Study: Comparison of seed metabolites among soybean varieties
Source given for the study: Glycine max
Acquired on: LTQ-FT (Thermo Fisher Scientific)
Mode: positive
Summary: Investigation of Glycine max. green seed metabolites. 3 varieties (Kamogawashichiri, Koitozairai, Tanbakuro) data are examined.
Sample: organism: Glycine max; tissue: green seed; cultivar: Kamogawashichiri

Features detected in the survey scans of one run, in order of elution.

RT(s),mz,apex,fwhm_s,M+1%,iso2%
1025,1140.656,3.2e3,88,-,-
1025,404.155,2.2e3,16,-,-
1025,810.371,2.1e3,92,38,-
1025,469.354,2.0e3,85,-,-
1025,810.392,1.3e3,55,-,-
1027,433.141,6.8e3,16,-,-
1027,408.223,4.6e3,13,-,-
1027,387.130,3.1e3,10,-,-
1027,376.019,1.3e3,52,-,-
1027,377.041,1.2e3,92,-,-
1027,1121.733,8.5e2,36,-,-
1027,1139.700,8.2e2,27,-,-
1030,433.147,5.4e3,13,-,-
1030,433.121,4.6e3,10,-,-
1030,378.016,1.5e3,54,-,-
1030,198.185,1.4e3,58,-,-
1032,1147.759,1.2e3,71,-,-
1035,1104.707,9.8e2,74,-,-
1038,304.640,1.1e3,101,-,-
1041,540.947,1.8e3,25,-,-
1041,324.207,8.1e2,55,-,-
1043,1119.695,1.8e3,47,-,-
1043,378.016,1.5e3,17,-,-
1043,407.216,1.1e3,17,-,-
1046,810.460,1.3e3,92,-,-
1046,611.287,9.1e2,87,-,-
1049,541.281,1.1e3,52,-,-
1052,379.039,2.8e3,207,-,-
1052,810.395,1.2e3,39,-,-
1052,609.242,9.8e2,63,-,-
1052,1119.642,9.6e2,30,-,-
1055,406.185,3.2e3,11,-,-
1055,762.282,2.1e3,11,-,-
1055,1005.507,1.5e3,41,-,-
1055,203.100,1.2e3,34,-,-
1055,266.233,1.2e3,47,-,-
1055,407.199,7.8e2,17,-,-
1057,357.081,2.9e3,14,-,-
1057,1118.862,9.5e2,19,-,-
1060,380.032,6.9e3,203,-,-
1060,665.172,4.2e3,19,-,-
1060,420.180,3.8e3,28,-,-
1060,374.108,3.1e3,14,-,-
1060,249.206,1.3e3,52,-,-
1060,304.637,1.3e3,19,-,-
1060,810.896,9.9e2,17,-,-
1063,406.242,1.0e3,28,-,-
1063,1102.537,8.5e2,99,-,-
1066,227.126,3.8e3,19,-,-
1066,376.019,1.7e3,22,-,-
1066,420.184,1.6e3,18,-,-
1066,568.260,1.1e3,14,-,-
1068,1139.653,4.6e3,101,-,-
1068,266.232,1.7e3,20,-,-
1068,420.168,1.1e3,23,-,-
1068,1123.639,9.5e2,23,-,-
1073,381.036,1.7e3,36,-,-
1075,203.101,3.9e3,11,-,-
1075,997.454,3.9e3,11,-,-
1075,808.354,3.4e3,11,-,-
1075,389.160,2.9e3,12,-,-
1075,227.123,2.0e3,11,-,-
1075,1494.597,1.6e3,19,-,-
1075,406.176,1.1e3,20,-,-
1075,610.212,1.0e3,50,-,-
1075,1124.711,8.7e2,33,-,-
1075,203.096,7.6e2,14,-,-
1078,227.130,5.0e3,11,-,-
1078,227.124,4.3e3,9,-,-
1078,389.171,3.2e3,11,-,-
1078,1004.504,3.2e3,17,90,-
1078,389.188,2.8e3,11,-,-
1078,389.165,2.6e3,9,-,-
1078,389.193,2.4e3,11,-,-
1078,411.163,2.1e3,14,-,-
1078,407.199,2.1e3,11,-,-
1078,427.136,2.0e3,16,-,-
1078,1104.710,1.7e3,38,-,-
1078,448.217,1.6e3,7,-,-
1078,391.292,1.1e3,27,-,-
1078,1120.651,9.9e2,18,-,-
1080,380.022,1.3e3,52,-,-
1080,1102.579,1.1e3,41,-,-
1082,1118.597,7.8e2,114,-,-
1085,1102.747,1.9e3,155,-,-
1085,1119.777,1.5e3,80,-,-
1087,506.193,5.5e3,8,-,-
1087,376.019,1.6e3,39,-,-
1087,1101.534,1.5e3,38,-,-
1087,1101.577,1.4e3,60,-,-
1087,626.278,9.2e2,22,-,-
1090,408.229,2.4e3,14,-,-
1090,408.211,2.4e3,13,-,-
1090,408.235,2.1e3,11,-,-
1090,1146.757,2.0e3,26,-,-
1090,391.186,1.8e3,8,-,-
1090,1101.783,1.8e3,96,-,-
1093,229.143,2.5e3,11,-,-
1093,810.894,1.2e3,54,-,-
1098,536.270,5.2e3,11,-,-
1098,387.208,2.5e3,14,-,-
1101,571.130,5.7e3,16,-,-
1101,624.280,2.3e3,27,-,-
1101,588.156,2.3e3,16,-,-
1101,387.212,1.4e3,16,-,-
1101,266.232,1.4e3,44,-,-
1101,580.254,1.2e3,30,-,-
1101,610.212,7.9e2,30,-,-
1104,571.239,3.2e3,11,-,-
1104,589.225,1.5e3,14,-,-
1104,236.184,1.5e3,123,-,-
1107,468.150,4.8e3,8,-,-
1107,289.070,2.0e3,11,-,-
1109,378.050,8.6e2,46,-,-
1109,188.017,7.9e2,44,-,-
1112,280.082,2.9e3,11,-,-
1112,1123.728,1.2e3,38,-,-
1115,408.223,3.1e3,14,-,-
1115,378.016,1.7e3,63,-,-
1117,510.179,3.6e3,19,37,-
1117,379.038,2.7e3,78,-,-
1120,406.196,3.5e3,11,-,-
1120,406.214,3.4e3,11,-,-
1120,541.119,2.8e3,14,-,-
1120,376.019,1.6e3,16,-,-
1120,224.186,8.9e2,35,-,-
1120,1139.704,8.5e2,25,-,-
1120,1139.739,8.3e2,63,-,-
1123,1118.638,1.6e3,179,-,-
1123,304.640,1.2e3,116,-,-
1123,626.279,8.6e2,19,-,-
1126,610.284,6.4e3,459,-,-
1126,609.295,2.7e3,860,-,-
1126,377.041,1.3e3,52,-,-
1126,249.206,1.3e3,25,-,-
1126,607.266,8.6e2,27,-,-
1129,810.440,2.2e3,46,38,-
1129,810.391,1.2e3,57,65,-
1129,198.186,1.2e3,14,-,-
1131,810.349,1.1e3,129,-,-
1134,422.202,5.5e3,11,-,-
1134,456.213,3.8e3,11,-,-
1134,511.109,3.0e3,14,-,-
1134,378.016,1.9e3,30,-,-
1134,528.135,1.5e3,11,-,-
1134,422.190,1.3e3,19,-,-
1134,422.210,1.1e3,16,-,-
1137,550.243,2.1e3,27,-,-
1137,376.019,1.6e3,30,-,-
1140,1104.709,1.2e3,25,-,-
1142,1118.772,2.0e3,35,-,-
1142,1124.708,9.9e2,40,-,-
1142,810.396,9.7e2,19,-,-
1145,487.124,2.7e3,11,-,-
1145,540.947,2.3e3,49,-,-
1145,1118.814,1.9e3,165,-,-
1145,609.266,1.7e3,168,-,-
1145,810.963,1.2e3,21,-,-
1145,610.212,9.0e2,41,-,-
1145,379.030,8.9e2,29,-,-
1145,1118.852,8.8e2,55,-,-
1145,811.376,8.1e2,124,-,-
1148,405.176,5.2e3,11,-,-
1148,238.071,2.4e3,11,-,-
1148,559.352,1.0e3,43,-,-
1148,324.207,9.0e2,46,-,-
1150,304.634,1.5e3,109,-,-
1150,612.209,9.8e2,55,-,-
1153,475.217,6.1e3,16,-,-
1153,742.190,1.7e3,8,-,-
1153,625.249,9.1e2,27,-,-
1155,377.041,1.5e3,35,-,-
1155,1125.686,1.0e3,35,-,-
1155,1102.540,9.0e2,32,-,-
1155,236.185,8.3e2,26,-,-
1158,610.299,8.9e2,59,-,-
1158,189.015,8.4e2,45,-,-
1161,625.276,4.4e3,838,-,-
1161,391.285,2.7e3,18,-,-
1161,378.016,1.8e3,47,-,-
1161,1139.700,1.1e3,72,-,-
1163,475.191,1.1e3,13,-,-
1163,492.217,1.0e3,12,-,-
1166,326.181,5.8e3,10,-,-
1166,492.191,2.1e3,11,-,-
1166,475.198,1.2e3,11,-,-
1166,611.288,1.1e3,80,-,-
1166,1121.732,8.9e2,26,-,-
1169,405.175,4.3e3,10,-,-
1169,521.129,3.8e3,12,-,-
1169,1494.592,1.3e3,61,-,-
1171,492.244,3.2e3,11,-,-
1171,622.271,2.8e3,14,-,-
1171,474.205,2.5e3,11,-,-
1171,198.185,1.1e3,47,-,-
1171,810.390,8.7e2,22,-,-
1173,417.126,6.9e3,11,-,-
1173,493.191,6.9e3,9,-,-
1173,417.094,6.3e3,6,17,-
1173,473.201,4.3e3,11,-,-
1173,332.152,3.8e3,9,-,-
1173,510.218,3.7e3,14,-,-
1173,611.187,2.8e3,9,-,-
1173,381.036,1.8e3,45,-,-
1173,493.175,1.3e3,9,-,-
1173,1139.564,1.0e3,75,-,-
1173,810.827,9.4e2,62,-,-
1175,611.124,5.1e3,11,-,-
1175,611.111,4.9e3,11,26,-
1175,540.171,2.0e3,11,-,-
1177,523.145,5.5e3,11,45,-
1177,249.206,1.4e3,50,-,-
1177,540.949,1.3e3,32,-,-
1177,1139.614,1.2e3,115,-,-
1180,490.228,4.8e3,8,-,-
1182,609.242,1.1e3,92,-,-
1185,811.920,2.2e3,75,-,-
1185,266.232,1.8e3,94,-,-
1185,597.097,1.3e3,20,-,-
1185,434.196,1.1e3,20,-,-
1188,447.101,5.6e3,10,-,-
1188,447.109,5.2e3,10,-,-
1188,597.121,2.6e3,12,-,-
1188,1055.402,2.5e3,12,63,-
1188,448.146,1.6e3,7,-,-
1188,810.392,1.5e3,141,79,-
1190,419.158,1.8e3,10,-,-
1190,378.050,1.1e3,78,-,-
1190,614.122,8.3e2,15,-,-
1192,616.235,2.9e3,10,-,-
1192,391.284,2.7e3,126,-,-
1192,626.279,1.6e3,112,-,-
1192,249.206,1.5e3,34,-,-
1192,810.851,8.5e2,18,-,-
1195,304.641,1.1e3,87,-,-
1195,567.158,8.0e2,16,-,-
1198,584.162,4.0e3,16,-,-
1198,441.233,1.9e3,16,-,-
1198,376.019,1.8e3,50,-,-
1198,551.853,1.5e3,88,-,-
1198,377.042,1.2e3,67,-,-
1198,1101.643,1.1e3,21,-,-
1198,611.287,1.0e3,82,-,-
1198,1118.596,8.4e2,37,-,-
1198,610.297,8.1e2,26,-,-
1198,1139.742,7.7e2,34,-,-
1200,665.283,1.4e3,11,-,-
1200,189.015,8.3e2,21,-,-
1203,478.222,4.4e3,11,-,-
1203,378.016,1.7e3,43,-,-
1203,1104.706,1.4e3,56,-,-
1203,382.030,1.1e3,58,-,-
1203,1118.551,1.1e3,56,73,-
1203,376.054,9.7e2,75,-,-
1206,697.161,6.6e3,11,-,-
1206,1118.690,3.0e3,52,-,-
1206,552.265,3.0e3,14,-,-
1206,610.271,2.8e3,14,-,-
1206,566.239,1.7e3,22,-,-
1206,810.460,1.7e3,61,-,-
1206,1118.637,1.5e3,68,-,-
1206,535.238,1.3e3,17,-,-
1206,810.326,1.1e3,243,-,-
1206,405.197,1.0e3,88,-,-
1206,1132.740,9.8e2,22,-,-
1206,1101.826,9.0e2,32,-,-
1209,304.634,1.3e3,87,-,-
1211,688.282,3.9e3,11,-,-
1211,540.190,3.5e3,17,-,-
1211,1124.678,2.4e3,52,-,-
1211,551.352,2.3e3,77,-,-
1214,671.255,3.0e3,11,-,-
1214,595.141,2.2e3,8,-,-
1214,376.019,2.0e3,22,-,-
1214,559.352,7.9e2,65,-,-
1217,391.273,9.1e2,16,-,-
1217,1124.733,8.1e2,19,-,-
1220,486.208,3.5e3,8,-,-
1220,537.124,2.4e3,19,-,-
1220,469.167,1.5e3,19,-,-
1225,597.121,6.9e3,13,33,-
1225,614.185,6.6e3,13,21,42
1225,614.146,6.6e3,13,41,14
1225,614.120,2.4e3,13,-,-
1225,614.134,2.3e3,13,-,-
1225,298.567,2.2e3,11,-,-
1225,597.183,1.6e3,16,-,-
1225,614.209,1.2e3,11,-,-
1225,266.234,7.9e2,13,-,-
1225,236.179,7.7e2,54,-,-
1228,1210.311,6.1e3,13,-,-
1228,1193.284,5.8e3,11,-,-
1228,597.161,4.7e3,13,50,104
1228,519.095,4.3e3,13,-,-
1228,391.087,2.7e3,16,-,-
1228,307.080,2.0e3,11,-,-
1228,307.083,1.7e3,11,-,-
1228,1108.485,1.5e3,13,139,-
1228,562.243,1.0e3,16,-,-
1228,559.341,7.7e2,54,-,-
1230,198.185,1.4e3,29,-,-
1233,374.145,6.3e3,11,-,-
1233,1119.780,1.3e3,32,-,-
1233,1102.535,1.1e3,52,-,-
1238,376.019,1.6e3,16,-,-
1241,595.166,6.9e3,8,16,-
1241,567.113,4.6e3,14,-,-
1241,567.158,4.2e3,14,27,-
1241,584.174,3.0e3,11,-,-
1241,609.307,2.2e3,844,-,-
1241,249.206,1.6e3,27,-,-
1241,568.127,1.1e3,11,-,-
1244,531.244,5.2e3,11,-,-
1244,266.233,1.5e3,35,-,-
1244,611.233,1.4e3,11,-,-
1246,512.140,1.7e3,14,-,-
1246,308.116,1.4e3,19,-,-
1246,1118.598,8.1e2,34,-,-
1249,379.038,3.3e3,108,-,-
1249,469.354,2.2e3,121,-,-
1249,378.016,1.9e3,24,-,-
1249,198.185,1.0e3,23,-,-
1255,811.920,1.9e3,29,-,-
1257,537.104,2.6e3,13,-,-
1257,476.206,1.3e3,27,-,-
1257,380.024,1.1e3,153,-,-
1257,1118.552,9.2e2,25,96,-
1260,736.265,2.5e3,18,-,-
1260,376.019,2.1e3,41,-,-
1260,811.374,1.2e3,11,-,-
1260,189.015,8.1e2,34,-,-
1262,541.280,1.1e3,26,-,-
1265,750.279,3.8e3,20,39,-
1265,610.297,8.4e2,34,-,-
1267,198.186,1.1e3,12,-,-
1269,1171.353,5.5e3,11,-,-
1269,1102.617,1.7e3,63,-,-
1269,251.543,1.1e3,13,-,-
1271,1111.392,6.9e3,12,51,-
1271,251.550,4.7e3,14,-,-
1271,251.566,3.6e3,12,-,-
1271,1022.255,3.4e3,8,-,-
1271,167.702,2.0e3,12,-,-
1271,503.032,1.4e3,17,-,-
1271,503.021,1.1e3,15,-,-
1273,520.145,6.0e3,14,47,-
1273,502.608,5.8e3,10,-,-
1273,167.707,4.7e3,10,-,-
1273,251.551,4.6e3,8,-,-
1273,251.549,4.5e3,12,-,-
1273,252.057,4.5e3,12,-,-
1273,167.703,3.9e3,8,-,-
1273,167.705,3.6e3,10,-,-
1273,251.547,3.5e3,10,-,-
1273,502.616,3.3e3,8,-,-
1273,167.701,1.7e3,8,-,-
1273,188.017,1.4e3,37,-,-
1275,1035.286,5.4e3,8,-,-
1275,167.703,4.1e3,10,-,-
1275,1005.368,2.7e3,11,-,-
1275,503.054,2.6e3,12,-,-
1275,236.184,2.4e3,34,-,-
1275,504.157,2.3e3,12,-,-
1275,503.195,1.9e3,8,-,-
1275,382.030,1.8e3,14,-,-
1275,610.259,1.3e3,204,-,-
1275,504.191,1.1e3,10,-,-
1277,534.152,5.0e3,10,-,-
1277,533.159,4.4e3,10,-,-
1277,167.706,4.3e3,12,-,-
1277,1494.595,2.3e3,37,-,-
1277,810.897,1.5e3,39,-,-
1277,1119.643,1.4e3,111,-,-
1279,266.560,5.6e3,8,31,-
1279,236.184,1.9e3,26,-,-
1281,266.232,2.2e3,44,-,-
1283,533.202,4.2e3,8,-,-
1283,568.239,3.9e3,7,-,-
1283,583.129,2.9e3,8,-,-
1283,534.205,2.5e3,8,-,-
1283,377.044,9.1e2,32,-,-
1283,1101.502,7.9e2,11,-,-
1288,378.038,4.5e3,21,-,-
1290,515.214,4.1e3,18,-,-
1290,1119.691,2.0e3,20,-,-
1290,609.229,1.5e3,18,-,-
1290,1108.560,1.2e3,14,-,-
1292,534.248,6.9e3,14,-,-
1292,450.213,6.0e3,9,-,-
1292,538.228,5.8e3,11,-,-
1292,609.218,5.1e3,9,-,-
1292,597.145,1.9e3,18,-,-
1295,625.276,4.7e3,100,-,-
1295,570.145,4.4e3,16,-,-
1295,503.174,4.2e3,14,-,-
1295,571.149,3.6e3,11,-,-
1295,378.016,2.1e3,16,-,-
1295,380.038,1.6e3,184,-,-
1297,985.225,5.3e3,11,-,-
1297,376.019,2.3e3,18,-,-
